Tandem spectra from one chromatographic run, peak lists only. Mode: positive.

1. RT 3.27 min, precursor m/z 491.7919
80.057:74 89.058:100 133.088:58 144.078:58 177.113:53 188.102:81 210.114:74 232.128:60 254.146:84 265.136:60 277.142:60 469.248:66 472.288:77 483.273:92

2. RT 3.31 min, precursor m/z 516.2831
89.058:7 109.101:3 133.085:10 135.117:7 188.101:7 193.159:9 211.169:30 505.288:8 505.786:8 513.234:4 513.272:14 513.783:11 514.280:6 516.285:100

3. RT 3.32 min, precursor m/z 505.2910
89.061:36 133.086:100 144.077:28 155.100:17 177.112:28 181.048:19 188.103:57 199.125:25 221.137:22 266.139:25 277.135:43 280.153:72 281.135:21 503.230:37

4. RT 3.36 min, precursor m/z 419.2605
99.038:3 123.039:2 159.095:4 167.069:4 191.071:3 209.076:3 218.148:2 265.080:4 276.129:3 315.088:3 335.183:3 403.205:3 417.265:3 419.261:100

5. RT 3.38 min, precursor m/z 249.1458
109.055:2 135.044:2 138.024:3 151.066:3 155.061:3 158.074:3 159.116:3 187.167:3 203.134:3 212.068:2 220.095:2 227.122:2 245.069:2 249.146:100

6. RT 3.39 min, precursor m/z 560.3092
89.060:11 103.038:5 131.084:4 133.086:6 144.075:5 166.091:6 188.103:7 225.108:4 275.128:4 527.301:5 549.815:6 557.299:11 557.827:10 560.307:100

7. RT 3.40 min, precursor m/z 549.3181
89.058:100 133.084:95 155.101:37 166.091:41 177.112:24 188.104:31 199.128:23 221.139:38 232.129:21 243.151:38 254.136:29 357.133:23 547.258:25 547.291:48

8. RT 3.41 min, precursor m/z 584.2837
124.039:3 133.087:4 177.112:3 181.048:3 184.075:13 209.083:3 249.150:3 268.077:8 581.290:4 581.359:19 581.750:3 582.235:5 582.322:100 584.281:12

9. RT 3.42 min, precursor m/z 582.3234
87.041:5 133.083:7 153.052:5 177.110:5 184.074:15 209.077:7 232.131:6 339.122:6 571.332:9 571.830:9 579.313:15 579.824:6 580.342:10 582.323:100

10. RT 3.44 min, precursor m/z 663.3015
121.064:34 122.067:16 137.058:8 139.075:100 140.078:11 181.049:24 227.066:9 262.133:9 295.144:10 301.130:54 302.138:12 327.160:10 349.203:18 365.192:15

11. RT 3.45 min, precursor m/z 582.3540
89.060:52 102.066:16 109.064:12 133.085:81 155.101:33 177.110:100 184.076:18 199.127:21 221.137:28 225.092:10 243.154:17 309.192:17 353.212:11 579.337:21

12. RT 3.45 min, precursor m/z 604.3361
89.059:7 133.087:5 188.105:6 209.083:4 232.130:4 283.166:4 284.170:4 309.168:4 593.347:11 593.849:9 601.321:8 601.844:18 602.354:15 604.335:100

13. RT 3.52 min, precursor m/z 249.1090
93.068:9 119.085:12 120.035:9 121.062:13 135.076:10 145.053:11 147.085:18 162.098:10 171.137:10 177.092:9 183.063:13 188.054:10 238.069:10 249.111:100

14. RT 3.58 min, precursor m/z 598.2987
86.097:2 125.000:6 135.037:3 167.066:3 183.119:3 184.073:100 185.075:9 186.076:4 299.108:7 577.222:2 595.310:4 595.347:17 596.310:3 598.295:67

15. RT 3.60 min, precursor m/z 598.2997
181.086:6 184.073:100 185.076:9 299.108:11 319.083:5 321.164:6 323.186:7 327.118:6 343.225:5 381.200:5 595.240:9 595.341:16 596.351:11 598.298:64

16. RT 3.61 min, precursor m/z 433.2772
89.060:2 147.075:3 149.975:2 197.069:2 211.101:2 287.146:5 335.179:3 353.197:3 415.247:3 417.261:3 431.152:3 431.208:10 431.256:3 433.276:100

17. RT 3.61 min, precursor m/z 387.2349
143.074:6 145.103:4 153.091:5 155.105:6 161.061:4 187.114:4 207.140:4 226.118:6 228.144:4 241.114:6 267.177:4 351.222:4 370.265:5 387.232:100

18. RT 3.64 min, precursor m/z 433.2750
153.097:3 183.135:2 189.055:2 209.037:2 217.146:2 221.080:2 245.137:2 263.091:2 373.196:3 377.227:4 397.131:3 415.233:2 431.206:6 433.276:100

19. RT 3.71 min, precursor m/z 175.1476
79.011:7 83.089:7 117.040:26 119.087:17 133.099:26 134.065:26 137.024:7 143.064:10 146.109:7 152.080:16 156.042:7 161.081:8 173.094:7 175.149:100

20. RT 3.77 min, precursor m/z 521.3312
163.071:6 163.110:8 235.128:6 246.108:6 251.996:6 321.159:8 365.189:7 392.187:6 423.283:7 507.299:6 519.236:8 519.295:37 519.329:18 521.330:100

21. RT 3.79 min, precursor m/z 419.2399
131.051:11 133.072:14 148.052:11 167.069:20 179.069:11 181.050:19 191.070:65 235.095:14 275.091:10 295.145:11 417.152:23 417.177:17 417.225:18 419.235:100

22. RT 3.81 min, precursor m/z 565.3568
135.080:5 161.101:6 175.108:5 181.051:11 211.097:6 249.104:5 251.124:7 309.165:5 323.092:7 349.201:9 385.226:5 563.281:17 563.330:18 565.356:100

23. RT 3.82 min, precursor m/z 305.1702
135.082:9 137.028:10 137.054:10 153.093:19 158.071:9 231.013:13 244.116:11 247.072:12 262.121:12 282.146:11 287.155:15 303.077:13 303.151:13 305.171:100

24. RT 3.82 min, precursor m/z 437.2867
127.074:3 143.067:3 183.105:3 201.129:2 207.134:2 266.108:2 377.231:3 380.207:2 417.235:3 419.248:3 435.157:5 435.234:42 435.269:26 437.288:100

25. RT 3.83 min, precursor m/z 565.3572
151.076:11 167.066:15 177.127:11 221.053:8 249.148:12 298.170:8 379.205:8 491.222:12 549.310:11 562.312:9 562.361:10 563.274:39 563.322:48 565.359:100

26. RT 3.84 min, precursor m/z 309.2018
81.069:10 85.066:12 99.045:13 127.112:9 185.112:11 191.143:9 227.161:9 231.176:9 275.205:9 291.201:18 293.179:12 307.150:29 307.190:50 309.204:100

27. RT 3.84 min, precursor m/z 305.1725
101.062:9 107.075:14 161.058:10 192.055:10 215.051:11 218.102:11 225.094:9 233.113:9 251.194:16 269.212:14 274.161:11 285.153:9 303.157:16 305.169:100

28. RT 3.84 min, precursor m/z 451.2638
125.061:6 223.097:6 293.138:5 307.188:6 333.167:5 335.182:18 375.186:5 391.202:7 393.229:11 405.220:5 431.205:8 448.287:6 449.252:73 451.265:100

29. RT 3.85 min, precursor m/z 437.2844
149.092:6 195.097:6 223.129:7 227.125:6 285.150:6 321.156:7 377.236:8 384.142:5 417.241:6 417.264:6 419.246:8 419.288:5 435.267:100 437.289:89

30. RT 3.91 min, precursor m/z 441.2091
117.089:9 127.074:4 131.069:5 171.094:4 175.132:6 211.096:5 231.126:7 254.106:4 299.140:3 425.315:16 438.287:4 439.228:16 439.280:6 441.210:100

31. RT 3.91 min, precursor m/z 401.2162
123.079:10 127.112:13 137.098:17 157.088:17 171.099:23 189.112:14 195.092:12 213.110:15 227.132:12 265.095:11 293.100:10 365.234:12 399.181:12 401.220:100

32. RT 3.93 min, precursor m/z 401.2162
97.101:15 113.062:11 121.065:10 125.094:24 159.089:11 189.118:13 193.126:13 213.113:20 227.128:22 363.198:10 386.185:11 399.204:11 399.303:17 401.219:100

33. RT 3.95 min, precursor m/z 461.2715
121.062:13 125.098:10 147.115:10 155.100:11 171.114:9 193.122:9 247.055:9 277.155:9 303.108:9 389.257:17 422.268:9 459.193:10 459.243:21 461.271:100

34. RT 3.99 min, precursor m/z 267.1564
99.076:6 121.097:6 127.077:9 131.087:8 133.103:8 155.105:6 171.050:8 189.085:6 221.061:6 222.107:8 225.145:7 228.166:7 250.145:8 267.158:100

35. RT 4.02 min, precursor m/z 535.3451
119.084:6 163.117:5 205.128:5 247.137:5 335.146:8 343.139:4 497.259:5 515.252:5 517.312:5 518.280:5 533.233:7 533.272:26 533.302:23 535.340:100

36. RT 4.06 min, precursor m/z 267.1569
97.064:6 109.028:7 139.012:7 147.081:7 149.133:5 153.096:7 159.116:9 210.108:6 213.985:6 231.156:7 249.149:8 253.013:7 265.145:12 267.157:100

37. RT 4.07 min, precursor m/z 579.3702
123.041:8 209.115:6 267.161:6 351.165:6 463.259:7 465.284:7 521.306:8 559.372:7 561.315:10 562.340:6 576.323:8 577.334:75 577.407:6 579.365:100

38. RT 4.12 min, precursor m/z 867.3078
167.069:33 181.044:40 182.049:32 184.075:19 191.075:21 225.072:26 455.196:19 455.228:31 479.257:19 553.177:19 641.221:100 642.216:30 865.419:19 867.308:31

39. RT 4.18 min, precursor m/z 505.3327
146.102:7 149.095:6 171.103:6 199.152:6 245.146:7 357.238:8 367.227:7 373.206:6 449.229:7 487.265:7 502.284:6 503.261:22 503.297:29 505.338:100

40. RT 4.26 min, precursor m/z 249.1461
81.071:8 109.066:4 113.089:4 137.135:6 147.114:6 159.123:4 179.106:7 179.147:4 208.094:4 214.000:4 230.119:4 239.118:6 247.130:13 249.146:100

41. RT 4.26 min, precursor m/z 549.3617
125.098:4 168.058:2 183.098:3 184.071:4 289.144:3 319.152:2 335.182:5 359.170:3 363.221:3 531.307:3 547.246:3 547.289:13 547.376:5 549.361:100

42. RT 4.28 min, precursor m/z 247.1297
97.026:4 97.067:7 107.084:4 119.086:4 121.106:6 150.062:5 167.054:5 184.094:5 193.118:7 203.147:5 205.124:4 213.119:5 229.111:6 247.129:100

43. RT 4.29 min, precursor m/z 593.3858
207.142:4 213.109:5 218.136:4 227.128:5 229.115:4 243.133:4 245.143:5 319.188:4 349.170:4 379.205:6 573.324:5 590.277:5 591.316:30 593.387:100

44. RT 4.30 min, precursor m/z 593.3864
99.045:3 127.072:2 223.090:2 351.213:3 379.212:3 413.301:2 434.223:2 435.233:4 479.256:2 539.334:3 556.323:3 559.165:2 591.307:23 593.386:100

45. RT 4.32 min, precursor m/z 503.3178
99.042:6 123.047:4 125.094:4 150.101:4 163.073:4 175.146:4 207.139:4 321.171:5 469.265:5 483.276:5 485.277:4 487.257:5 501.279:12 503.316:100

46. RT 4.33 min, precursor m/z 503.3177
95.089:3 99.041:4 111.078:4 149.095:4 153.092:4 155.104:4 195.094:4 245.138:5 485.252:4 500.254:3 501.159:4 501.240:6 501.275:10 503.318:100

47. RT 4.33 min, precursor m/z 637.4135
125.096:5 141.097:3 233.119:5 347.181:4 351.206:5 415.063:4 577.318:4 579.367:4 617.374:6 623.377:4 634.366:6 635.279:5 635.370:29 637.412:100

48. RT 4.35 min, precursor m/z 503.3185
83.046:2 95.053:2 183.111:3 191.139:3 227.124:2 233.154:3 291.113:3 383.260:2 427.233:2 465.238:2 483.284:3 501.280:6 501.313:6 503.317:100

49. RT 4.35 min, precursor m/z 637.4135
182.043:4 185.088:4 239.084:4 245.110:4 291.161:4 307.187:7 311.124:4 347.166:4 351.171:4 435.249:4 634.343:10 635.289:5 635.379:25 637.414:100

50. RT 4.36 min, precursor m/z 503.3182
135.079:4 149.090:5 163.108:4 207.142:5 209.086:4 226.103:3 277.182:3 299.157:4 403.212:4 451.262:4 467.316:4 500.284:5 501.267:10 503.321:100

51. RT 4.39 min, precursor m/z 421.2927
101.063:6 109.101:7 123.042:14 155.108:8 205.089:8 227.129:6 233.151:7 315.151:7 349.199:9 403.285:8 419.168:10 419.203:24 419.241:100 421.289:76

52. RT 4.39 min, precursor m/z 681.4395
133.100:8 155.075:7 160.136:5 163.111:9 184.070:10 281.136:6 284.147:6 309.131:6 393.229:6 395.202:6 457.224:6 678.428:10 679.376:13 681.439:100

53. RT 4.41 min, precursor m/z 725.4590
125.099:33 149.094:45 169.072:32 173.101:45 177.093:47 184.073:48 207.144:33 347.128:42 349.199:33 420.682:34 499.748:34 564.322:35 722.417:81 723.362:100

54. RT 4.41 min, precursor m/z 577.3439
95.087:7 125.093:8 133.061:7 251.123:7 267.155:9 279.113:7 363.182:9 387.211:7 463.268:20 521.333:9 574.309:7 575.242:7 575.322:59 577.336:100

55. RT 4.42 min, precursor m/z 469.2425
125.091:11 170.106:10 209.120:14 209.152:10 221.111:9 227.164:10 283.181:11 315.236:11 435.264:10 449.247:12 451.272:10 466.229:11 467.266:51 469.244:100

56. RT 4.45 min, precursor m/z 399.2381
99.048:13 133.101:16 171.112:15 175.110:18 209.119:18 211.134:27 227.119:14 235.124:14 237.120:15 270.078:24 285.020:14 363.256:17 397.258:16 399.233:100

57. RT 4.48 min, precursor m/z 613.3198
139.077:14 143.105:18 165.091:17 227.127:28 247.147:13 253.121:13 263.068:14 311.179:18 481.250:16 579.263:13 610.317:28 611.294:35 611.344:50 613.321:100

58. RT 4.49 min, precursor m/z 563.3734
125.096:5 153.088:4 223.124:4 293.173:4 345.222:4 377.194:5 461.283:5 527.320:5 543.335:4 547.317:4 560.278:5 560.332:8 561.334:45 563.367:100

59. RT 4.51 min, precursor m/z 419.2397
109.104:6 171.094:5 227.128:6 229.145:11 245.139:6 267.137:4 314.663:5 353.173:4 399.238:34 400.248:4 401.255:5 417.225:15 417.257:20 419.240:100

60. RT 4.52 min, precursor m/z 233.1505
115.024:6 121.100:4 122.048:8 123.042:5 135.114:4 157.016:5 163.107:5 163.151:4 165.096:4 177.127:6 182.079:6 192.101:5 199.099:6 233.150:100

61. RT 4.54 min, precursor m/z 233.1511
128.986:6 134.098:8 147.072:8 158.043:5 162.131:13 165.088:5 175.109:13 176.109:6 183.101:6 186.087:5 207.056:6 210.076:11 223.028:6 233.150:100

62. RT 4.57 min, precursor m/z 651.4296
127.072:3 143.106:4 159.120:3 171.103:5 173.098:4 249.151:3 331.151:4 377.196:6 391.195:3 605.263:4 648.353:3 649.299:10 649.346:15 651.427:100

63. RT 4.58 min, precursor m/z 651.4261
145.099:3 175.078:2 225.113:3 245.150:2 333.201:3 363.210:2 533.279:2 575.281:2 615.340:3 648.387:3 648.426:2 649.308:5 649.359:11 651.429:100

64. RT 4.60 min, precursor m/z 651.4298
175.112:3 184.070:3 193.125:3 225.148:3 227.133:3 249.115:4 303.083:3 321.205:3 323.145:3 443.256:3 648.336:3 649.348:18 649.410:6 651.427:100

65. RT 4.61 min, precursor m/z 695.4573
147.117:5 184.068:6 187.108:4 389.190:4 408.209:5 427.185:6 431.236:5 461.332:5 471.271:5 506.192:5 692.403:5 693.363:14 693.426:7 695.454:100

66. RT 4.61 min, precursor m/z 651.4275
163.112:12 188.160:7 227.131:9 337.213:7 349.199:8 435.234:9 443.269:8 453.215:8 635.342:7 648.323:9 648.367:8 649.348:38 649.400:16 651.424:100

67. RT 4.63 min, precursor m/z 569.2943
123.079:4 213.109:5 227.127:5 243.162:5 245.134:7 251.125:5 415.222:7 515.338:4 553.347:6 566.296:5 566.326:6 566.377:14 567.311:25 569.296:100

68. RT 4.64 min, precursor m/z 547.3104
135.079:28 171.101:33 227.128:100 245.137:51 341.190:41 359.206:66 369.224:51 387.229:49 415.233:33 511.287:53 529.300:89 545.280:51 545.314:77 545.349:55

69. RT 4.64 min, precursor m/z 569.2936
213.133:8 227.126:10 233.149:7 409.218:9 519.263:7 522.306:8 551.338:14 553.299:11 566.302:13 566.338:12 566.380:18 567.276:13 567.319:52 569.292:100

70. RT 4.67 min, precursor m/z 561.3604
109.066:3 113.065:3 157.090:3 305.141:3 363.220:6 427.248:3 503.302:3 523.378:3 528.365:3 541.302:4 543.315:3 559.242:3 559.321:13 561.357:100

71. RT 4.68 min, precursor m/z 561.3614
125.093:4 151.039:3 155.107:3 165.089:3 189.111:4 221.158:3 227.127:6 365.179:3 503.297:3 541.282:3 541.319:4 545.347:3 559.329:12 561.358:100

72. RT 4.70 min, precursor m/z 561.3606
151.073:3 206.124:3 227.125:5 253.131:3 291.155:3 307.183:3 363.212:3 429.262:4 447.224:3 505.313:3 541.312:3 558.323:3 559.325:21 561.358:100

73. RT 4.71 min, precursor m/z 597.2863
125.058:6 157.086:4 223.131:4 279.191:5 335.122:3 415.229:4 423.199:6 424.194:4 424.229:4 579.349:5 594.334:8 595.276:7 595.350:24 597.289:100

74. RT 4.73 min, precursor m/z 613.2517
99.046:40 205.118:17 213.110:26 223.136:19 227.065:21 279.207:24 319.184:65 421.226:18 425.142:25 575.342:22 610.281:23 610.368:38 611.330:80 613.256:100

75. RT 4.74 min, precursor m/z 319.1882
97.068:9 155.108:14 161.055:9 173.112:9 204.093:10 218.858:9 268.133:8 285.140:10 287.167:9 299.166:9 308.670:11 311.212:10 317.173:35 319.185:100

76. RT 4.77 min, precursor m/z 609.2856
125.101:6 165.092:6 293.137:6 293.162:7 296.119:6 421.188:9 435.201:10 606.307:7 606.363:13 606.403:11 607.309:28 607.353:36 607.420:11 609.289:100

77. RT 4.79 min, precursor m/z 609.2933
123.046:18 149.058:13 179.101:13 181.047:13 195.061:12 211.061:13 283.154:21 387.247:18 427.223:14 606.320:40 606.395:21 607.333:91 607.376:32 609.288:100

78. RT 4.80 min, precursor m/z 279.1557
99.046:8 107.085:8 109.060:8 125.096:8 133.054:8 154.115:8 175.064:12 199.087:10 214.159:8 219.150:7 221.117:9 227.047:8 267.015:10 279.156:100

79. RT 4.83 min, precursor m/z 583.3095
125.092:5 139.080:4 145.092:4 352.185:4 373.216:4 395.207:8 424.201:4 437.202:4 563.347:4 580.313:11 581.300:14 581.332:10 581.381:6 583.311:100

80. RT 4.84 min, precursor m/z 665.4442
85.067:2 123.042:3 137.060:2 139.104:3 149.097:2 151.075:2 211.137:3 259.139:3 379.212:2 649.401:2 662.377:4 663.335:7 663.388:7 665.445:100

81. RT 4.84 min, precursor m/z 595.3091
117.090:17 125.098:4 175.132:11 233.175:11 265.137:3 267.165:4 291.216:4 407.207:5 409.217:9 435.204:5 592.312:5 592.340:5 593.331:23 595.311:100

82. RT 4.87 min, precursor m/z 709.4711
119.086:3 129.092:3 147.081:3 147.111:3 184.067:7 299.077:3 337.204:4 362.190:3 613.236:3 649.346:3 706.396:4 707.382:8 707.451:8 709.471:100

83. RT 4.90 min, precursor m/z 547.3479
125.097:14 171.101:21 217.144:18 227.126:21 245.136:21 359.241:41 369.228:24 387.237:100 388.239:27 511.331:20 529.341:47 530.350:20 545.265:18 545.343:34

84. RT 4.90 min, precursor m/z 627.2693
149.132:10 171.098:12 213.112:12 227.059:23 227.125:34 245.938:13 263.081:15 439.168:13 453.179:14 624.034:89 624.314:16 625.039:16 625.318:40 627.269:100

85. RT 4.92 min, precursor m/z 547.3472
125.092:34 171.101:32 218.145:17 227.129:27 245.136:29 359.247:27 369.231:26 387.239:71 429.261:16 511.328:22 529.340:62 544.327:20 545.343:78 547.350:100

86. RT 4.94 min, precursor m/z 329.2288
131.085:8 147.063:8 155.112:11 167.102:7 189.165:6 209.139:7 212.099:8 219.174:7 220.135:7 277.210:8 284.247:9 293.213:11 311.240:8 329.232:100

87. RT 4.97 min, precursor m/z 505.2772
127.109:12 141.090:7 143.110:9 163.073:7 165.090:13 280.137:10 317.171:53 318.176:30 485.288:11 489.269:9 502.252:9 502.303:7 503.303:58 505.273:100

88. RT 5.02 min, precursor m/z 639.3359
99.074:9 125.062:10 157.084:8 331.190:8 451.238:9 623.375:9 625.330:9 636.310:9 636.335:10 636.385:20 637.324:29 637.351:30 637.401:13 639.334:100

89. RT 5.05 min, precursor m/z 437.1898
85.064:8 172.089:9 233.186:7 251.112:8 277.152:7 304.122:10 349.297:8 375.253:10 377.282:9 396.121:7 412.215:7 421.301:7 435.275:100 437.195:47

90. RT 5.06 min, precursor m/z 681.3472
115.076:8 119.086:8 275.148:6 393.257:7 437.196:8 493.237:7 494.239:10 495.260:7 678.405:7 679.360:8 679.402:13 679.461:37 679.514:6 681.350:100

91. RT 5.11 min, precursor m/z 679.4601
125.095:1 181.117:1 184.075:1 227.126:2 365.230:1 377.190:1 393.219:1 437.214:1 583.311:1 661.401:1 676.398:1 677.334:2 677.393:2 679.461:100
